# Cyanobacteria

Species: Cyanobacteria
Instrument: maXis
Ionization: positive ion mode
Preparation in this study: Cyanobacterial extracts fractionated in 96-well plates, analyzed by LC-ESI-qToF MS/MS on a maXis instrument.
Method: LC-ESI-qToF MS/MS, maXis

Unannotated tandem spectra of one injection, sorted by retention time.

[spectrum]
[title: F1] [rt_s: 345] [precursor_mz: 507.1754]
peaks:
213.073; 39 | 233.036; 39 | 463.279; 61 | 464.281; 70 | 467.271; 52 | 469.282; 100
470.296; 46 | 473.287; 61 | 474.289; 53 | 487.299; 65 | 491.293; 50 | 504.227; 44
505.213; 61 | 505.243; 52

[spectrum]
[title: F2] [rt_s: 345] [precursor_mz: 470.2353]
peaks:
123.115; 53 | 165.046; 61 | 219.151; 61 | 273.227; 66 | 279.117; 57 | 289.210; 72
362.185; 100 | 363.187; 58 | 409.288; 53 | 441.268; 69 | 451.245; 64 | 452.313; 63
455.275; 87 | 467.269; 63

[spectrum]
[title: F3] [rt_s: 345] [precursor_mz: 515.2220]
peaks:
125.061; 14 | 134.115; 15 | 176.054; 16 | 187.142; 17 | 189.160; 25 | 203.032; 22
394.249; 14 | 423.255; 14 | 471.277; 21 | 472.287; 20 | 477.257; 16 | 478.264; 15
511.304; 18 | 513.281; 100

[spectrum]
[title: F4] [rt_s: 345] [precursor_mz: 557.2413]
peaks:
265.066; 30 | 273.222; 33 | 365.144; 25 | 432.245; 25 | 481.290; 48 | 495.269; 28
496.274; 25 | 497.287; 37 | 511.299; 53 | 513.277; 29 | 513.324; 31 | 514.299; 25
516.266; 26 | 555.294; 100

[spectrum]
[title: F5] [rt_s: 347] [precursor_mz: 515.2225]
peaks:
133.102; 22 | 187.157; 16 | 201.159; 22 | 240.117; 22 | 271.202; 20 | 273.214; 21
413.271; 23 | 471.262; 17 | 477.265; 72 | 499.311; 24 | 513.226; 17 | 513.279; 100
513.314; 79 | 513.457; 20

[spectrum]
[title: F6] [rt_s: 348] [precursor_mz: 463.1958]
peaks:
105.068; 32 | 119.086; 33 | 189.052; 40 | 190.054; 41 | 244.139; 37 | 257.221; 51
258.226; 31 | 297.218; 41 | 315.229; 35 | 443.304; 60 | 447.243; 34 | 460.314; 77
461.227; 74 | 461.306; 100

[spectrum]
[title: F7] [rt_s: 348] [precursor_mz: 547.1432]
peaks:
165.128; 22 | 177.052; 15 | 233.042; 26 | 234.072; 15 | 255.003; 32 | 273.056; 16
275.227; 21 | 427.287; 17 | 483.239; 16 | 498.322; 62 | 499.335; 22 | 507.305; 100
508.312; 24 | 509.317; 20

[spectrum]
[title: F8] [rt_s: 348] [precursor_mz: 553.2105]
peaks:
279.083; 33 | 297.240; 30 | 344.941; 29 | 425.261; 28 | 477.257; 90 | 509.317; 78
511.296; 67 | 513.312; 48 | 514.313; 33 | 531.728; 31 | 549.223; 34 | 550.236; 54
551.290; 42 | 551.330; 100

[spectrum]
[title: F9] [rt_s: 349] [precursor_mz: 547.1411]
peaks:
233.071; 15 | 237.037; 16 | 273.097; 23 | 456.329; 16 | 483.270; 16 | 498.324; 21
499.334; 34 | 500.346; 23 | 507.302; 100 | 508.305; 25 | 529.304; 19 | 540.845; 16
545.277; 20 | 545.346; 25

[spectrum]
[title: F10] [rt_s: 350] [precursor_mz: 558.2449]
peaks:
235.056; 100 | 275.234; 42 | 283.133; 37 | 287.102; 38 | 431.260; 39 | 467.304; 99
477.258; 86 | 491.231; 36 | 511.303; 94 | 512.303; 73 | 513.292; 42 | 521.281; 97
522.245; 37 | 555.322; 86

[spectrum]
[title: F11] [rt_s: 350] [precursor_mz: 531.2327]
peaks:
175.145; 21 | 273.226; 32 | 449.270; 47 | 450.273; 31 | 453.290; 26 | 471.308; 30
492.240; 19 | 495.306; 39 | 498.328; 19 | 513.319; 100 | 514.318; 25 | 517.349; 38
528.297; 24 | 529.307; 23

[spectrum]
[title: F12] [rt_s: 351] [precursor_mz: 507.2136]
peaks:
197.079; 18 | 199.091; 18 | 211.096; 40 | 441.264; 23 | 455.308; 20 | 467.276; 19
469.329; 24 | 470.331; 15 | 473.288; 26 | 487.338; 100 | 488.344; 33 | 504.357; 16
505.253; 19 | 505.305; 21

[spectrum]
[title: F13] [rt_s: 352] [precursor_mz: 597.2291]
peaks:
191.185; 23 | 273.221; 42 | 275.244; 24 | 323.111; 25 | 426.276; 52 | 481.287; 38
521.282; 26 | 522.292; 32 | 523.301; 24 | 551.259; 100 | 552.259; 55 | 553.308; 25
558.255; 23 | 595.354; 25

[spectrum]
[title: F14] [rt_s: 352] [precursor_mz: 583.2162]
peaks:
309.093; 87 | 310.096; 61 | 461.243; 56 | 467.277; 68 | 476.768; 47 | 539.302; 77
541.311; 48 | 541.343; 95 | 543.180; 58 | 543.243; 76 | 544.248; 99 | 545.237; 77
565.312; 52 | 581.307; 100

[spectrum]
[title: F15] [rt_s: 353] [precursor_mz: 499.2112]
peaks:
133.106; 48 | 149.132; 65 | 177.056; 50 | 195.070; 46 | 236.149; 44 | 265.154; 45
407.258; 46 | 441.260; 100 | 442.268; 54 | 453.263; 46 | 455.271; 62 | 459.272; 92
483.266; 62 | 497.278; 89

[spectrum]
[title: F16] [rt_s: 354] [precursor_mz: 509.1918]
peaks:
137.072; 24 | 167.043; 22 | 243.114; 23 | 255.211; 23 | 273.220; 36 | 339.287; 28
371.152; 25 | 372.185; 25 | 447.265; 30 | 465.297; 100 | 466.301; 65 | 490.244; 30
506.319; 37 | 507.287; 91

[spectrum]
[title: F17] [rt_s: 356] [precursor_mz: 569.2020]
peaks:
253.130; 15 | 447.211; 12 | 453.259; 20 | 465.297; 34 | 507.258; 12 | 509.286; 100
510.286; 35 | 526.305; 14 | 527.325; 13 | 531.269; 37 | 549.273; 21 | 551.289; 16
567.313; 32 | 567.331; 14

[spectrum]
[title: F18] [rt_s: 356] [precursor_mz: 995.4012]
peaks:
461.219; 1 | 465.296; 32 | 466.300; 9 | 495.273; 1 | 507.272; 3 | 509.286; 100
510.288; 29 | 511.294; 6 | 512.301; 1 | 513.277; 3 | 514.281; 2 | 523.301; 2
541.312; 6 | 542.318; 3

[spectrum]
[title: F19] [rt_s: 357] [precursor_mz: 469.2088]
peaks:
151.036; 82 | 159.112; 47 | 173.097; 31 | 197.082; 35 | 217.082; 35 | 255.207; 35
261.150; 30 | 263.123; 36 | 273.219; 84 | 377.244; 100 | 378.247; 68 | 379.257; 34
439.282; 31 | 451.279; 91

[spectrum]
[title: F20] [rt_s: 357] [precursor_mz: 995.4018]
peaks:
465.296; 32 | 466.299; 9 | 467.301; 2 | 508.272; 1 | 509.286; 100 | 510.290; 31
511.293; 5 | 513.280; 1 | 541.310; 2

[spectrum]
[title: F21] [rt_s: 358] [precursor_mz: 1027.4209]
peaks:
465.293; 7 | 466.298; 3 | 495.270; 3 | 495.301; 4 | 496.292; 3 | 509.287; 17
510.291; 3 | 539.295; 27 | 540.300; 13 | 541.216; 3 | 541.311; 100 | 542.314; 39
543.317; 9 | 544.324; 5

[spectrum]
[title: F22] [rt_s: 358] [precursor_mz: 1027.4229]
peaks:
465.295; 13 | 466.299; 7 | 495.305; 6 | 496.311; 3 | 509.286; 26 | 510.287; 10
511.302; 9 | 515.318; 8 | 539.295; 48 | 540.297; 16 | 541.311; 100 | 542.316; 31
543.318; 9 | 1025.586; 5

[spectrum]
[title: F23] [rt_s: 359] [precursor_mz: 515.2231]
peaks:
147.007; 49 | 225.071; 25 | 227.091; 27 | 273.220; 100 | 274.226; 33 | 435.251; 49
439.280; 24 | 455.277; 72 | 467.273; 33 | 469.287; 72 | 481.289; 63 | 499.301; 86
500.306; 36 | 501.319; 70

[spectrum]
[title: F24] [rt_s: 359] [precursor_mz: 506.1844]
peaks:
197.061; 3 | 221.123; 2 | 233.053; 2 | 239.239; 2 | 273.218; 3 | 412.272; 2
462.284; 2 | 462.791; 2 | 465.295; 100 | 466.297; 23 | 487.248; 2 | 487.294; 3
487.346; 5 | 497.847; 2

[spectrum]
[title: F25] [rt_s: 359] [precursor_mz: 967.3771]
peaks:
449.276; 12 | 451.278; 12 | 465.297; 43 | 466.296; 13 | 477.224; 19 | 481.255; 25
481.288; 20 | 487.306; 17 | 509.286; 100 | 510.284; 18 | 511.293; 17 | 515.312; 27
531.260; 13 | 532.291; 11

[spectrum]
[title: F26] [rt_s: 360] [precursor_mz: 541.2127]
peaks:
395.217; 4 | 439.240; 3 | 465.296; 6 | 466.307; 4 | 481.288; 2 | 487.298; 3
495.305; 10 | 496.307; 3 | 498.301; 4 | 509.283; 4 | 510.282; 2 | 511.274; 3
523.302; 3 | 539.297; 100

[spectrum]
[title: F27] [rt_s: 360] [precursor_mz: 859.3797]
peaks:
95.088; 44 | 193.108; 43 | 273.214; 47 | 361.234; 100 | 363.244; 42 | 371.222; 42
375.219; 42 | 421.233; 42 | 443.273; 43 | 444.215; 62 | 474.330; 44 | 521.319; 45
627.319; 51 | 856.585; 45

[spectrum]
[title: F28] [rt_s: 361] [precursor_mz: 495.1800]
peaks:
219.059; 66 | 239.237; 73 | 240.239; 51 | 257.223; 82 | 313.269; 100 | 331.281; 63
421.274; 66 | 451.236; 55 | 453.689; 56 | 463.777; 68 | 464.265; 71 | 475.234; 61
479.285; 84 | 493.290; 90

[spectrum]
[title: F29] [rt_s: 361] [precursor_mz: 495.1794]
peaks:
239.235; 56 | 273.217; 26 | 313.272; 84 | 331.283; 52 | 443.277; 26 | 447.233; 34
451.283; 30 | 453.215; 30 | 453.257; 40 | 454.296; 36 | 492.277; 29 | 493.218; 53
493.261; 70 | 493.290; 100

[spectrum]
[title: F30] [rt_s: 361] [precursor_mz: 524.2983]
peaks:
144.098; 54 | 185.035; 44 | 236.148; 100 | 267.932; 43 | 273.233; 46 | 279.190; 46
458.283; 44 | 471.311; 54 | 481.253; 50 | 482.290; 47 | 501.748; 53 | 521.281; 86
521.321; 46 | 522.304; 56

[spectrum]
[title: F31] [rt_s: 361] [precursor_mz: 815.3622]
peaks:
229.173; 51 | 291.240; 65 | 292.957; 49 | 311.138; 57 | 315.185; 48 | 317.206; 82
327.250; 52 | 361.229; 85 | 375.247; 53 | 389.161; 51 | 507.313; 54 | 701.279; 51
775.282; 57 | 811.560; 100

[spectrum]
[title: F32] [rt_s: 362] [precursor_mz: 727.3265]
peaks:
173.081; 76 | 269.037; 68 | 273.142; 73 | 291.172; 68 | 299.154; 70 | 327.057; 68
371.150; 79 | 469.028; 86 | 600.131; 75 | 641.437; 72 | 711.394; 93 | 711.464; 72
723.497; 100 | 724.513; 94

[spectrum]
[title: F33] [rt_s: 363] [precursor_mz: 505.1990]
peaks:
186.029; 36 | 199.090; 21 | 231.061; 48 | 273.217; 17 | 412.293; 18 | 465.251; 37
465.295; 41 | 471.279; 20 | 476.244; 19 | 484.312; 25 | 487.342; 100 | 488.339; 44
502.399; 20 | 503.293; 34

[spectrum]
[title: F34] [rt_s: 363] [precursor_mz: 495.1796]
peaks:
133.107; 64 | 210.084; 53 | 239.184; 64 | 265.128; 47 | 274.117; 47 | 329.129; 53
409.204; 51 | 421.230; 51 | 423.245; 66 | 454.286; 61 | 456.266; 47 | 479.279; 55
485.761; 49 | 493.285; 100

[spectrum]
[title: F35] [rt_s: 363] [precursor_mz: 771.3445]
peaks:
113.054; 64 | 225.097; 64 | 230.959; 61 | 273.139; 65 | 291.145; 60 | 291.235; 76
376.169; 59 | 427.267; 59 | 481.246; 59 | 505.291; 64 | 543.229; 69 | 605.691; 61
767.534; 100 | 768.531; 70

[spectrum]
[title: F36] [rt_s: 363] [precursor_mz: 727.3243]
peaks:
161.103; 53 | 186.016; 63 | 198.103; 59 | 277.143; 52 | 291.257; 56 | 311.191; 52
337.071; 54 | 409.007; 59 | 432.717; 83 | 570.751; 54 | 674.106; 59 | 701.828; 62
723.411; 81 | 723.523; 100

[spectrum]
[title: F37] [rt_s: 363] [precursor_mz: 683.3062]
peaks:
129.988; 72 | 149.133; 75 | 210.996; 100 | 222.137; 72 | 223.010; 88 | 226.946; 72
261.152; 78 | 288.209; 75 | 431.257; 93 | 474.292; 88 | 606.764; 73 | 638.860; 75
649.414; 77 | 681.358; 85

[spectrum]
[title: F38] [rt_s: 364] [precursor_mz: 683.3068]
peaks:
109.062; 80 | 147.086; 82 | 230.120; 79 | 264.271; 69 | 419.219; 100 | 437.249; 92
449.221; 70 | 514.306; 87 | 549.224; 72 | 600.228; 77 | 678.483; 75 | 679.473; 79
681.160; 74 | 681.285; 88

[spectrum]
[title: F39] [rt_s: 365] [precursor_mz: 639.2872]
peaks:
158.963; 32 | 205.053; 34 | 257.212; 34 | 271.209; 34 | 276.242; 34 | 305.099; 55
451.248; 41 | 497.217; 33 | 499.242; 33 | 579.330; 67 | 591.234; 31 | 597.333; 100
598.337; 74 | 621.388; 39

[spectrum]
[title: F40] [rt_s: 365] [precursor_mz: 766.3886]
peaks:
138.101; 51 | 175.000; 51 | 177.017; 54 | 197.096; 58 | 201.128; 53 | 226.952; 53
231.057; 58 | 241.136; 63 | 257.228; 56 | 291.231; 100 | 425.291; 54 | 507.300; 51
598.178; 58 | 762.526; 60

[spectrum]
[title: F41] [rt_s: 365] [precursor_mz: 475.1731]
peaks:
149.129; 40 | 165.053; 76 | 183.020; 54 | 185.033; 100 | 186.037; 38 | 189.168; 39
237.064; 47 | 257.225; 92 | 273.221; 55 | 275.235; 91 | 276.239; 42 | 457.249; 74
458.246; 43 | 473.286; 49

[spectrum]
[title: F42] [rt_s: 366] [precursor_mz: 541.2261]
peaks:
167.066; 31 | 187.035; 50 | 258.230; 30 | 457.265; 37 | 463.268; 38 | 491.293; 31
497.238; 100 | 497.345; 24 | 498.246; 41 | 499.243; 62 | 500.256; 41 | 507.266; 31
521.293; 33 | 539.293; 56

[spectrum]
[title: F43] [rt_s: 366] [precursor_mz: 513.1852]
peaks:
136.983; 23 | 149.130; 27 | 219.104; 32 | 239.056; 27 | 255.205; 28 | 274.217; 23
455.263; 25 | 470.266; 34 | 474.230; 25 | 477.253; 28 | 510.290; 51 | 510.318; 27
510.374; 25 | 511.298; 100

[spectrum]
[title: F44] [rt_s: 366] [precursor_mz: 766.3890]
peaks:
150.106; 84 | 178.027; 82 | 247.201; 82 | 287.128; 100 | 294.946; 77 | 327.215; 79
329.201; 75 | 352.226; 80 | 381.195; 100 | 429.263; 84 | 451.729; 80 | 462.851; 75
664.771; 75 | 751.412; 90

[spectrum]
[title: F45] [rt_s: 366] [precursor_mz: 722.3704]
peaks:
200.091; 71 | 214.129; 64 | 245.182; 65 | 247.201; 74 | 273.162; 73 | 292.232; 60
358.208; 62 | 455.140; 74 | 461.273; 100 | 507.294; 65 | 565.330; 66 | 641.366; 91
696.938; 83 | 705.471; 79

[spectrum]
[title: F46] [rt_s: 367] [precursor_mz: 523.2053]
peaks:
159.008; 19 | 232.071; 15 | 266.256; 20 | 340.289; 31 | 421.231; 14 | 461.259; 33
462.270; 22 | 475.299; 14 | 479.309; 100 | 480.310; 39 | 504.284; 21 | 506.281; 39
507.292; 23 | 521.282; 99

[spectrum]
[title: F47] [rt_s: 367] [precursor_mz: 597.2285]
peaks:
155.093; 10 | 188.040; 8 | 221.050; 8 | 265.073; 9 | 273.218; 9 | 309.092; 11
328.195; 9 | 372.216; 9 | 523.301; 12 | 552.347; 8 | 555.241; 10 | 579.330; 23
580.332; 11 | 595.379; 100

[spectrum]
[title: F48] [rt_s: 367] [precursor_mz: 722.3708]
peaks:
145.069; 53 | 147.082; 69 | 177.112; 100 | 198.058; 59 | 223.087; 55 | 247.208; 88
288.120; 54 | 315.226; 66 | 317.143; 53 | 460.129; 54 | 686.289; 52 | 705.342; 60
705.475; 74 | 706.467; 69

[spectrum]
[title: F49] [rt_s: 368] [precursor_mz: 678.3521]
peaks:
243.117; 48 | 291.234; 79 | 306.111; 51 | 335.094; 49 | 335.253; 51 | 371.176; 66
409.232; 53 | 472.274; 54 | 539.293; 55 | 541.324; 72 | 542.330; 100 | 561.513; 54
597.321; 77 | 610.381; 55

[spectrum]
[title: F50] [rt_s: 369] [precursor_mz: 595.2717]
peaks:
55.019; 63 | 213.158; 73 | 232.131; 64 | 295.209; 74 | 341.230; 60 | 347.919; 74
382.221; 64 | 397.198; 64 | 522.283; 91 | 541.316; 86 | 577.368; 64 | 579.324; 79
591.786; 64 | 593.306; 100

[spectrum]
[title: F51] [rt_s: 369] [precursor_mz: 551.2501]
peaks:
147.112; 35 | 233.075; 48 | 257.099; 70 | 275.237; 42 | 458.479; 37 | 479.273; 42
507.309; 100 | 508.298; 40 | 509.284; 68 | 511.259; 41 | 513.320; 57 | 531.331; 58
533.333; 37 | 549.321; 69

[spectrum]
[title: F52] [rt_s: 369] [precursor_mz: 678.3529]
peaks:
78.084; 26 | 133.083; 36 | 193.100; 26 | 215.100; 24 | 258.237; 25 | 265.177; 24
291.235; 32 | 365.165; 37 | 405.253; 25 | 519.291; 27 | 541.342; 25 | 661.454; 100
662.458; 24 | 675.373; 29

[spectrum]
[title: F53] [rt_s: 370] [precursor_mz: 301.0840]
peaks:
93.070; 36 | 131.016; 29 | 157.097; 28 | 177.115; 32 | 190.060; 33 | 227.177; 31
245.080; 47 | 245.126; 31 | 258.288; 43 | 260.141; 37 | 265.100; 28 | 274.104; 33
276.911; 41 | 299.199; 100

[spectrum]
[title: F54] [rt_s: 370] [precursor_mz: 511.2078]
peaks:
222.081; 28 | 233.069; 28 | 273.226; 23 | 291.181; 33 | 440.274; 26 | 450.243; 24
452.213; 25 | 464.271; 25 | 466.267; 23 | 467.286; 50 | 508.277; 34 | 508.334; 46
509.286; 100 | 509.325; 64

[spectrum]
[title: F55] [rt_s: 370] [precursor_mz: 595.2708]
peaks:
140.063; 100 | 155.071; 63 | 202.140; 58 | 213.110; 58 | 215.091; 54 | 217.101; 54
271.157; 58 | 273.219; 59 | 302.142; 57 | 319.125; 62 | 338.275; 73 | 439.253; 73
509.272; 78 | 555.280; 56

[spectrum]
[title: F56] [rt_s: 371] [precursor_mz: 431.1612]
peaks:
135.083; 15 | 135.111; 12 | 159.122; 14 | 161.095; 11 | 175.151; 12 | 177.123; 10
187.147; 12 | 201.164; 10 | 273.220; 53 | 369.244; 11 | 395.221; 36 | 396.220; 17
413.232; 100 | 414.236; 27

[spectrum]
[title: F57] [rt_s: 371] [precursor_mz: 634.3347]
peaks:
144.095; 41 | 233.170; 40 | 247.202; 52 | 291.234; 100 | 335.266; 38 | 357.185; 42
400.689; 42 | 443.291; 43 | 508.251; 46 | 553.316; 48 | 594.185; 41 | 598.346; 57
618.429; 73 | 631.343; 59

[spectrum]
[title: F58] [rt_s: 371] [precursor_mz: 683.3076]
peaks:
130.049; 46 | 149.096; 28 | 175.111; 23 | 176.091; 100 | 301.143; 24 | 304.877; 23
394.159; 24 | 461.275; 22 | 485.727; 24 | 511.306; 32 | 597.318; 33 | 623.485; 22
640.348; 32 | 680.479; 29

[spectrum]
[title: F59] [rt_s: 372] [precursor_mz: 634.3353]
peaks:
93.075; 22 | 121.099; 23 | 163.107; 21 | 175.101; 22 | 177.116; 29 | 239.037; 24
247.203; 43 | 248.207; 34 | 291.238; 22 | 380.695; 23 | 491.283; 31 | 573.155; 22
617.423; 100 | 618.438; 60

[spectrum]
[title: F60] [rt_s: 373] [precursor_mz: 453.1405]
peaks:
173.100; 67 | 175.145; 62 | 189.013; 69 | 255.206; 95 | 324.127; 62 | 333.178; 66
371.169; 69 | 407.221; 98 | 409.226; 92 | 419.231; 71 | 435.215; 74 | 450.225; 66
451.208; 100 | 451.241; 87

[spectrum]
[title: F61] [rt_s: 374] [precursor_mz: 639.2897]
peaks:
127.035; 100 | 160.177; 71 | 186.084; 86 | 222.110; 76 | 232.219; 74 | 304.080; 72
441.235; 83 | 493.189; 71 | 513.259; 79 | 553.311; 84 | 554.177; 95 | 561.259; 83
597.326; 75 | 635.454; 93

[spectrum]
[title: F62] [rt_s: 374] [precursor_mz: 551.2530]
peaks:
199.093; 70 | 259.120; 70 | 287.145; 63 | 424.708; 53 | 465.245; 64 | 466.267; 55
467.270; 100 | 481.259; 52 | 516.261; 53 | 530.226; 58 | 531.374; 66 | 535.304; 55
549.309; 66 | 551.248; 59

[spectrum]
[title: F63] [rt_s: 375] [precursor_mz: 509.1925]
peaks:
127.036; 4 | 175.071; 6 | 197.056; 7 | 214.079; 4 | 231.213; 4 | 419.254; 5
422.234; 5 | 453.218; 5 | 463.245; 4 | 467.306; 5 | 477.260; 7 | 490.262; 4
507.267; 4 | 507.324; 100

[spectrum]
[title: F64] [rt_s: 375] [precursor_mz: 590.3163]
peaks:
121.061; 34 | 133.084; 54 | 177.108; 41 | 184.988; 38 | 247.206; 100 | 291.230; 45
358.102; 34 | 372.208; 36 | 441.208; 33 | 447.256; 39 | 513.318; 44 | 573.397; 92
574.402; 62 | 580.331; 37

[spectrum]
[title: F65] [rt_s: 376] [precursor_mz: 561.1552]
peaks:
157.089; 15 | 207.135; 13 | 219.066; 14 | 247.057; 44 | 247.088; 20 | 388.157; 14
395.190; 16 | 521.289; 100 | 522.298; 43 | 523.296; 17 | 524.288; 15 | 525.276; 26
543.262; 13 | 559.348; 15

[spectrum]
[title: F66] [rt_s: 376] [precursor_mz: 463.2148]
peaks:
151.073; 24 | 165.130; 20 | 189.163; 25 | 209.032; 20 | 219.113; 23 | 272.248; 21
286.145; 21 | 423.248; 44 | 424.246; 20 | 441.248; 28 | 445.233; 21 | 445.294; 100
446.292; 48 | 448.258; 22

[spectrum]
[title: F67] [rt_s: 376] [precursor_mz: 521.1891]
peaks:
107.086; 37 | 177.125; 36 | 247.097; 52 | 266.253; 48 | 301.143; 40 | 357.295; 36
445.301; 36 | 457.266; 39 | 479.312; 51 | 481.316; 34 | 501.319; 100 | 519.206; 44
519.239; 63 | 519.302; 43

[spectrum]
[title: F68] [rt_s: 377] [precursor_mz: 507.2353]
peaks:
155.066; 52 | 166.132; 44 | 219.172; 60 | 232.101; 45 | 235.063; 53 | 272.176; 46
301.134; 46 | 377.243; 41 | 381.188; 82 | 412.265; 42 | 421.217; 100 | 422.231; 61
435.229; 80 | 505.247; 50

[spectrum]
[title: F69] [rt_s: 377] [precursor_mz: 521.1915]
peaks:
159.115; 50 | 177.163; 51 | 213.079; 34 | 227.090; 39 | 228.987; 36 | 247.059; 64
247.093; 73 | 257.226; 48 | 265.250; 100 | 283.258; 42 | 357.295; 90 | 358.302; 36
501.319; 79 | 519.213; 45

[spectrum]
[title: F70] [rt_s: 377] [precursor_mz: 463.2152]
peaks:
119.086; 40 | 171.064; 48 | 201.164; 41 | 211.143; 42 | 218.269; 45 | 239.138; 45
337.161; 65 | 348.168; 45 | 359.159; 64 | 402.211; 43 | 423.252; 80 | 445.237; 58
445.298; 67 | 461.266; 100

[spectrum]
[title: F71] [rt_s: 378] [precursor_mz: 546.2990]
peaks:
177.114; 21 | 201.168; 15 | 247.205; 19 | 289.260; 20 | 314.195; 15 | 403.232; 47
463.284; 19 | 509.309; 15 | 529.372; 100 | 530.378; 39 | 531.377; 34 | 543.289; 21
543.336; 31 | 544.297; 17

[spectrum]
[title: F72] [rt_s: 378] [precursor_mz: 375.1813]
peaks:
107.086; 31 | 157.045; 32 | 194.996; 33 | 211.138; 30 | 216.980; 41 | 231.180; 44
235.103; 29 | 291.162; 31 | 297.137; 42 | 299.188; 38 | 301.139; 100 | 339.234; 39
373.210; 29 | 373.234; 45

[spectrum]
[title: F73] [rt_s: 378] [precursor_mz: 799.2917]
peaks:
109.099; 8 | 226.954; 9 | 247.055; 22 | 248.066; 9 | 249.074; 8 | 295.172; 6
301.139; 64 | 302.145; 15 | 305.170; 7 | 339.241; 9 | 521.287; 100 | 522.296; 43
523.300; 11 | 753.443; 7

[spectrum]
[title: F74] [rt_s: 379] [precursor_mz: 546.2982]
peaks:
147.079; 19 | 161.130; 15 | 177.111; 18 | 209.113; 13 | 217.177; 15 | 247.204; 19
291.228; 19 | 293.247; 12 | 403.234; 31 | 529.372; 100 | 530.377; 28 | 543.286; 26
543.337; 22 | 544.340; 27

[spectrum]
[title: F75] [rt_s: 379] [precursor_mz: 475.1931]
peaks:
209.139; 30 | 248.124; 41 | 265.158; 29 | 273.219; 51 | 337.220; 48 | 425.248; 32
426.235; 35 | 429.262; 37 | 439.261; 29 | 441.269; 48 | 456.304; 54 | 459.233; 26
472.268; 39 | 473.283; 100

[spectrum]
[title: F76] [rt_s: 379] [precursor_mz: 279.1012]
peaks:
149.021; 100 | 150.026; 11 | 151.024; 8 | 151.088; 8 | 151.110; 8 | 175.119; 12
199.155; 8 | 205.083; 15 | 206.092; 8 | 233.117; 8 | 240.123; 8 | 241.133; 8
254.116; 9 | 258.132; 9

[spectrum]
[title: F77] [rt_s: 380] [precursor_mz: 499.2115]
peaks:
175.146; 12 | 179.029; 11 | 187.147; 13 | 273.219; 11 | 359.207; 13 | 393.241; 15
435.250; 57 | 436.255; 11 | 439.283; 12 | 453.260; 17 | 481.295; 18 | 482.296; 11
485.345; 31 | 497.286; 100

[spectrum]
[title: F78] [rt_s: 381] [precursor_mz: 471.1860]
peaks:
133.098; 26 | 197.043; 39 | 205.082; 26 | 225.074; 35 | 257.224; 44 | 273.220; 61
286.148; 33 | 345.167; 31 | 347.222; 24 | 425.233; 36 | 429.257; 31 | 456.279; 30
468.309; 36 | 469.254; 100

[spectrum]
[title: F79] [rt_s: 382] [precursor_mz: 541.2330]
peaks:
193.161; 41 | 219.168; 41 | 497.251; 64 | 497.352; 54 | 498.242; 43 | 503.251; 74
504.262; 57 | 521.266; 100 | 522.263; 75 | 523.264; 45 | 524.264; 46 | 538.317; 70
538.387; 38 | 539.294; 91

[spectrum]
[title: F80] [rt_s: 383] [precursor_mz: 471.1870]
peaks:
121.029; 7 | 137.020; 10 | 176.071; 13 | 197.041; 19 | 203.072; 7 | 253.105; 10
257.222; 9 | 273.222; 8 | 275.236; 14 | 333.145; 7 | 345.179; 10 | 468.303; 15
469.254; 100 | 469.309; 9

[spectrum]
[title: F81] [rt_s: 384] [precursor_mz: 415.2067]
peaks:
121.066; 15 | 133.083; 15 | 159.124; 22 | 163.114; 15 | 171.059; 15 | 193.086; 15
222.870; 17 | 271.154; 100 | 272.167; 30 | 273.219; 36 | 355.199; 17 | 398.282; 23
407.741; 16 | 413.265; 29

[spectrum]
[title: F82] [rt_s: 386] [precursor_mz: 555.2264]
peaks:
235.056; 8 | 273.221; 10 | 274.222; 4 | 381.298; 3 | 421.235; 6 | 465.296; 23
466.301; 10 | 467.285; 5 | 483.291; 3 | 509.285; 42 | 510.287; 14 | 539.333; 3
552.356; 19 | 553.311; 100

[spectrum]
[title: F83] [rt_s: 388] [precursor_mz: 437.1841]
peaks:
95.086; 52 | 104.014; 63 | 117.069; 53 | 195.107; 52 | 215.076; 51 | 227.129; 79
249.061; 55 | 271.104; 60 | 273.218; 53 | 277.139; 62 | 315.176; 100 | 369.152; 58
434.275; 58 | 435.280; 54

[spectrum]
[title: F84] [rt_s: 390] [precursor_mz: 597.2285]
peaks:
133.099; 8 | 193.081; 10 | 218.207; 8 | 270.194; 8 | 291.229; 8 | 305.108; 8
319.227; 7 | 383.245; 8 | 470.331; 8 | 533.284; 9 | 555.320; 11 | 573.359; 9
577.309; 8 | 595.381; 100

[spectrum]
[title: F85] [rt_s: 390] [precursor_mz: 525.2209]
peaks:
151.056; 39 | 167.069; 41 | 203.134; 39 | 249.073; 42 | 259.082; 41 | 275.231; 40
338.117; 39 | 464.305; 63 | 481.327; 90 | 481.382; 43 | 482.332; 54 | 492.237; 58
523.313; 100 | 523.398; 38

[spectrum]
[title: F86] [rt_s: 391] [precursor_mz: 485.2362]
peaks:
109.101; 7 | 119.086; 7 | 151.073; 8 | 161.133; 8 | 175.148; 6 | 189.159; 7
203.140; 9 | 273.216; 8 | 287.232; 7 | 413.297; 10 | 439.279; 14 | 457.291; 12
471.308; 100 | 483.345; 11

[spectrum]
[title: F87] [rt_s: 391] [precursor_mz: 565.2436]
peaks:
173.017; 16 | 187.144; 8 | 245.081; 8 | 275.231; 10 | 428.279; 8 | 447.250; 7
481.331; 8 | 519.309; 13 | 519.373; 8 | 523.336; 8 | 525.316; 100 | 526.321; 69
527.314; 8 | 549.273; 11

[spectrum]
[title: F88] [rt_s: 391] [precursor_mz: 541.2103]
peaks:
149.055; 15 | 153.055; 31 | 205.090; 18 | 223.097; 16 | 273.218; 22 | 274.222; 20
323.200; 17 | 395.218; 24 | 425.264; 50 | 451.291; 14 | 497.326; 100 | 498.337; 45
521.258; 17 | 539.294; 21

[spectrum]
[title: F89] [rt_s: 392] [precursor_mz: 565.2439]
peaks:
215.007; 10 | 265.139; 8 | 275.236; 9 | 447.243; 11 | 463.272; 9 | 481.330; 11
505.295; 8 | 519.300; 14 | 523.293; 8 | 523.348; 9 | 525.257; 11 | 525.317; 100
526.321; 44 | 549.284; 9

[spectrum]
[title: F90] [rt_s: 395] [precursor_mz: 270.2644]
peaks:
135.009; 44 | 158.962; 100 | 179.000; 72 | 181.016; 46 | 215.022; 51 | 226.108; 49
227.117; 50 | 227.174; 56 | 227.273; 55 | 229.215; 47 | 235.062; 46 | 236.121; 45
245.126; 84 | 254.132; 53

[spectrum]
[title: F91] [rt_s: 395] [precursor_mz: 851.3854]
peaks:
192.934; 2 | 273.215; 3 | 311.121; 2 | 327.158; 2 | 375.249; 19 | 376.251; 5
395.262; 2 | 406.240; 2 | 434.271; 2 | 437.264; 100 | 438.269; 40 | 439.271; 7
441.300; 4 | 585.173; 2
